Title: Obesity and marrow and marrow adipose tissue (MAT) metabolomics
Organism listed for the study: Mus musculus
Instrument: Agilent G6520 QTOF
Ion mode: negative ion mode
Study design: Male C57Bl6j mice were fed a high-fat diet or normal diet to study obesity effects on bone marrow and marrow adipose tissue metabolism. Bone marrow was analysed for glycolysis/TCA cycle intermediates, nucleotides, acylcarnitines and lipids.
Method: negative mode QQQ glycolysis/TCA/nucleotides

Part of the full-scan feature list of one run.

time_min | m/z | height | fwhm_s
27.27 | 681.353 | 7.7e2 | 23
27.28 | 445.257 | 1.2e3 | 10
27.28 | 546.319 | 1.1e3 | 27
27.28 | 655.348 | 6.8e2 | 34
27.30 | 299.822 | 1.2e3 | 76
27.30 | 270.900 | 1.1e3 | 22
27.30 | 643.363 | 8.5e2 | 67
27.30 | 432.258 | 8.1e2 | 8
27.30 | 318.068 | 7.2e2 | 13
27.32 | 591.328 | 1.1e3 | 14
27.32 | 303.234 | 7.4e2 | 14
27.32 | 431.187 | 7.0e2 | 8
27.32 | 279.163 | 6.7e2 | 16
27.33 | 259.819 | 1.2e3 | 21
27.33 | 177.043 | 1.2e3 | 50
27.33 | 420.232 | 1.0e3 | 9
27.33 | 591.335 | 9.9e2 | 21
27.33 | 664.348 | 9.8e2 | 14
27.33 | 348.885 | 9.6e2 | 16
27.33 | 672.335 | 8.3e2 | 11
27.33 | 328.968 | 8.0e2 | 8
27.33 | 763.345 | 7.6e2 | 40
27.35 | 464.272 | 1.2e3 | 47
27.35 | 475.290 | 1.2e3 | 11
27.35 | 672.342 | 7.2e2 | 72
27.37 | 518.294 | 8.5e2 | 7
27.37 | 791.367 | 7.5e2 | 18
27.37 | 337.208 | 7.4e2 | 14
27.37 | 365.227 | 7.1e2 | 61
27.37 | 352.858 | 7.1e2 | 10
27.37 | 257.239 | 6.8e2 | 12
27.38 | 221.845 | 8.5e2 | 120
27.38 | 395.872 | 7.4e2 | 58
27.40 | 581.362 | 1.1e3 | 66
27.40 | 664.340 | 9.3e2 | 76
27.40 | 334.140 | 8.6e2 | 12
27.40 | 263.055 | 8.1e2 | 8
27.40 | 307.192 | 6.7e2 | 12
27.42 | 579.329 | 1.0e3 | 75
27.42 | 194.907 | 7.6e2 | 7
